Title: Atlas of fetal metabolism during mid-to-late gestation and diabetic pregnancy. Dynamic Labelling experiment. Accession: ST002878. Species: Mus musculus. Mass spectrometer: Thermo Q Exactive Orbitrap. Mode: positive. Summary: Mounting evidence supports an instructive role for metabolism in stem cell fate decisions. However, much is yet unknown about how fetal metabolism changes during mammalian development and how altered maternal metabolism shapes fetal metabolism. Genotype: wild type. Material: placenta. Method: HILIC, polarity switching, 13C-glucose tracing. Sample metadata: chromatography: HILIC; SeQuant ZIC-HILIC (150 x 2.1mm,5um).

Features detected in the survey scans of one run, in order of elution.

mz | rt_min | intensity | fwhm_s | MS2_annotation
212.095 | 6.80 | 1.6e7 | 38 | C7H18NO4S+
102.055 | 6.80 | 5.6e6 | 13 |
310.112 | 6.80 | 3.4e6 | 13 | C11H20NO9+
274.091 | 6.80 | 3.1e6 | 13 | C11H16NO7+
332.094 | 6.80 | 2.0e6 | 13 |
292.102 | 6.80 | 1.8e6 | 13 |
641.199 | 6.80 | 5.7e5 | 13 |
191.102 | 6.80 | 4.3e5 | 13 |
348.068 | 6.80 | 2.6e5 | 13 |
429.170 | 6.80 | 1.7e5 | 13 |
84.045 | 6.80 | 1.7e5 | 13 |
543.182 | 6.80 | 1.3e5 | 19 |
256.081 | 6.80 | 1.2e5 | 13 |
276.191 | 6.86 | 3.6e5 | 16 |
129.066 | 6.86 | 2.3e5 | 19 |
229.118 | 6.86 | 2.1e5 | 38 |
188.103 | 6.86 | 1.2e5 | 19 |
219.047 | 6.86 | 1.2e5 | 13 |
333.085 | 6.91 | 9.3e5 | 13 |
338.181 | 6.91 | 2.3e5 | 16 |
290.134 | 6.91 | 2.1e5 | 13 |
247.139 | 6.91 | 2.0e5 | 19 |
156.077 | 6.96 | 2.5e7 | 16 | C6H9N3O2 [M+H]+
110.071 | 6.96 | 7.6e6 | 16 | C5H8N3+
132.066 | 6.96 | 4.4e6 | 9 |
112.112 | 6.96 | 3.6e6 | 142 | C7H14N+
280.091 | 6.96 | 6.2e5 | 13 |
133.073 | 6.96 | 3.4e5 | 13 |
219.134 | 6.96 | 1.6e5 | 19 |
95.061 | 6.96 | 1.3e5 | 34 |
198.123 | 7.01 | 6.0e6 | 12 |
154.134 | 7.01 | 1.8e6 | 12 |
93.065 | 7.01 | 4.8e5 | 10 |
336.086 | 7.01 | 2.4e5 | 28 |
86.060 | 7.01 | 2.2e5 | 21 |
90.055 | 7.07 | 6.6e6 | 18 |
118.086 | 7.07 | 1.3e6 | 18 |
132.071 | 7.07 | 1.1e6 | 12 |
446.158 | 7.07 | 1.3e5 | 21 |
515.212 | 7.07 | 1.2e5 | 18 |
108.012 | 7.11 | 1.5e6 | 9 |
258.098 | 7.11 | 5.2e5 | 21 |
261.119 | 7.11 | 4.2e5 | 25 |
259.107 | 7.11 | 3.5e5 | 25 |
132.086 | 7.11 | 2.0e5 | 21 |
132.077 | 7.16 | 2.3e8 | 18 |
258.109 | 7.16 | 1.0e8 | 21 |
126.022 | 7.16 | 4.4e7 | 15 |
133.080 | 7.16 | 1.1e7 | 18 |
104.107 | 7.16 | 3.0e6 | 21 |
133.074 | 7.16 | 2.7e6 | 18 |
251.036 | 7.16 | 1.5e6 | 12 |
184.073 | 7.16 | 5.7e5 | 21 | C5H15NO4P [M]+
362.083 | 7.16 | 5.3e5 | 25 |
284.105 | 7.16 | 5.1e5 | 21 |
501.065 | 7.16 | 3.8e5 | 12 |
79.022 | 7.16 | 3.7e5 | 40 |
127.021 | 7.16 | 3.2e5 | 15 |
389.178 | 7.16 | 3.1e5 | 18 |
124.999 | 7.16 | 2.7e5 | 21 |
626.079 | 7.16 | 2.6e5 | 18 |
376.050 | 7.16 | 2.6e5 | 15 |
215.069 | 7.16 | 2.3e5 | 15 |
115.050 | 7.16 | 2.3e5 | 18 |
148.004 | 7.16 | 1.6e5 | 34 |
263.146 | 7.16 | 1.6e5 | 18 |
167.048 | 7.16 | 1.6e5 | 15 |
361.086 | 7.16 | 1.5e5 | 25 |
127.019 | 7.16 | 1.5e5 | 15 |
125.000 | 7.16 | 1.5e5 | 25 |
283.109 | 7.16 | 1.5e5 | 21 |
253.032 | 7.16 | 1.4e5 | 12 |
876.107 | 7.16 | 1.3e5 | 12 |
230.095 | 7.21 | 7.1e6 | 18 | Ergothioneine, C9H16N3O2S [M]+
114.066 | 7.21 | 2.0e6 | 21 |
132.082 | 7.21 | 1.5e6 | 18 |
132.081 | 7.21 | 1.4e6 | 18 |
186.106 | 7.21 | 1.1e6 | 18 |
132.083 | 7.21 | 5.7e5 | 18 |
258.121 | 7.21 | 4.7e5 | 21 |
361.164 | 7.21 | 2.6e5 | 15 |
343.163 | 7.21 | 2.6e5 | 21 |
262.102 | 7.21 | 1.2e5 | 18 |
90.055 | 7.26 | 7.0e6 | 15 |
132.072 | 7.26 | 1.4e6 | 15 |
84.045 | 7.32 | 1.7e6 | 10 |
110.027 | 7.32 | 5.5e5 | 19 |
129.066 | 7.32 | 3.5e5 | 16 |
130.054 | 7.32 | 1.5e5 | 29 |
773.075 | 7.32 | 1.5e5 | 16 |
87.056 | 7.32 | 1.3e5 | 40 |
217.129 | 7.32 | 1.2e5 | 16 |
156.077 | 7.37 | 2.3e6 | 32 | histidine, C6H9N3O2 [M+H]+
133.060 | 7.37 | 1.8e6 | 19 |
190.118 | 7.37 | 4.6e5 | 29 |
147.070 | 7.37 | 1.8e5 | 13 |
130.045 | 7.37 | 1.6e5 | 16 |
130.055 | 7.37 | 1.4e5 | 22 |
130.050 | 7.43 | 2.4e7 | 25 |
147.076 | 7.43 | 2.3e7 | 19 | C5H10N2O3 [M+H]+
348.069 | 7.43 | 2.5e6 | 25 | C10H15N5O7P+
146.092 | 7.43 | 2.4e6 | 13 |
150.086 | 7.43 | 8.9e5 | 25 |
136.062 | 7.43 | 1.6e5 | 32 |
189.123 | 7.43 | 1.4e5 | 19 |
84.045 | 7.48 | 1.7e6 | 16 |
101.071 | 7.48 | 8.7e5 | 22 |
151.090 | 7.48 | 2.3e5 | 19 |
148.073 | 7.48 | 1.9e5 | 22 |
147.071 | 7.48 | 1.8e5 | 19 |
169.058 | 7.48 | 1.6e5 | 16 |
171.076 | 7.48 | 1.6e5 | 25 |
664.115 | 7.53 | 2.5e6 | 25 |
123.055 | 7.53 | 1.5e6 | 16 |
332.561 | 7.53 | 4.1e5 | 25 |
160.108 | 7.53 | 3.5e5 | 19 | C6H14N3O2+
542.067 | 7.53 | 1.4e5 | 25 |
686.096 | 7.53 | 1.2e5 | 25 |
173.092 | 7.58 | 1.3e5 | 22 |
104.071 | 7.64 | 2.0e6 | 22 |
290.086 | 7.64 | 1.3e6 | 16 | C11H16NO8+
326.107 | 7.64 | 1.1e6 | 28 | N-Glycolylneuraminic acid, C11H19NO10 [M+H]+
348.089 | 7.64 | 7.8e5 | 25 |
308.097 | 7.64 | 6.4e5 | 16 | C11H18NO9+
288.074 | 7.64 | 3.8e5 | 16 |
294.094 | 7.64 | 2.2e5 | 16 |
559.157 | 7.64 | 2.1e5 | 16 |
364.063 | 7.64 | 1.3e5 | 25 |
87.045 | 7.69 | 9.1e5 | 13 |
106.050 | 7.69 | 4.5e5 | 19 |
219.097 | 7.69 | 2.3e5 | 25 |
473.119 | 7.69 | 2.0e5 | 25 |
118.061 | 7.69 | 1.5e5 | 9 |
123.055 | 7.74 | 1.3e6 | 12 |
118.086 | 7.74 | 9.5e5 | 108 |
86.061 | 7.74 | 6.7e5 | 19 |
190.071 | 7.74 | 2.0e5 | 16 |
168.043 | 7.79 | 4.1e5 | 16 |
103.059 | 7.79 | 2.9e5 | 9 |
76.040 | 7.79 | 1.5e5 | 16 |
100.076 | 7.79 | 1.3e5 | 25 |
101.060 | 7.79 | 1.3e5 | 19 |
148.060 | 7.85 | 1.4e7 | 22 |
149.064 | 7.85 | 2.8e6 | 22 |
150.067 | 7.85 | 2.7e6 | 22 |
102.055 | 7.85 | 1.6e6 | 16 |
152.049 | 7.85 | 1.2e6 | 16 |
151.070 | 7.85 | 6.4e5 | 22 |
104.062 | 7.85 | 2.5e5 | 13 |
85.048 | 7.85 | 2.4e5 | 16 |
86.052 | 7.85 | 2.2e5 | 16 |
152.074 | 7.85 | 1.9e5 | 13 |
473.160 | 7.85 | 1.7e5 | 13 |
118.061 | 7.89 | 8.8e6 | 16 |
216.063 | 7.89 | 8.4e5 | 22 |
249.107 | 7.89 | 1.2e5 | 13 |
329.148 | 7.95 | 3.5e5 | 16 |
238.044 | 7.95 | 2.5e5 | 22 |
101.035 | 7.95 | 2.4e5 | 16 |
198.052 | 7.95 | 1.3e5 | 22 |
184.062 | 8.00 | 2.8e5 | 26 |
159.076 | 8.06 | 2.7e6 | 22 | C6H11N2O3+
176.103 | 8.06 | 1.9e6 | 22 | Citrulline, C6H13N3O3 [M+H]+
162.076 | 8.06 | 5.3e5 | 25 |
88.040 | 8.06 | 3.8e5 | 25 |
176.055 | 8.06 | 2.6e5 | 25 |
144.065 | 8.06 | 2.6e5 | 25 |
113.071 | 8.06 | 2.5e5 | 22 |
158.045 | 8.06 | 2.0e5 | 25 |
116.034 | 8.06 | 1.9e5 | 22 |
218.149 | 8.06 | 1.5e5 | 22 |
198.084 | 8.06 | 1.3e5 | 19 |
84.045 | 8.11 | 4.3e5 | 13 |
185.070 | 8.11 | 2.9e5 | 22 |
184.084 | 8.11 | 2.2e5 | 25 |
249.053 | 8.11 | 2.2e5 | 25 |
184.059 | 8.11 | 1.3e5 | 25 |
184.073 | 8.16 | 8.8e7 | 29 | C5H15NO4P+
275.052 | 8.16 | 5.1e5 | 25 |
125.000 | 8.16 | 3.2e5 | 32 |
360.149 | 8.16 | 1.2e5 | 29 |
399.143 | 8.21 | 2.8e6 | 19 | S-adenosyl-L-methionine, C15H22N6O5S [M+H]+
367.138 | 8.21 | 2.0e6 | 22 | C10H29N2O8P2+
206.055 | 8.21 | 1.3e6 | 25 |
395.160 | 8.21 | 4.1e5 | 29 |
250.093 | 8.21 | 2.3e5 | 19 |
427.105 | 8.21 | 1.7e5 | 25 |
222.028 | 8.21 | 1.5e5 | 25 |
365.104 | 8.21 | 1.4e5 | 29 |
298.096 | 8.21 | 1.2e5 | 19 |
262.050 | 8.27 | 2.4e6 | 41 |
134.045 | 8.27 | 1.5e6 | 25 |
184.066 | 8.27 | 5.1e5 | 22 |
135.048 | 8.27 | 2.9e5 | 25 |
358.121 | 8.27 | 2.6e5 | 22 |
336.139 | 8.27 | 2.3e5 | 22 |
136.051 | 8.27 | 1.9e5 | 22 |
260.073 | 8.27 | 1.3e5 | 19 |
79.022 | 8.32 | 3.8e5 | 61 |
98.985 | 8.32 | 2.5e5 | 29 |
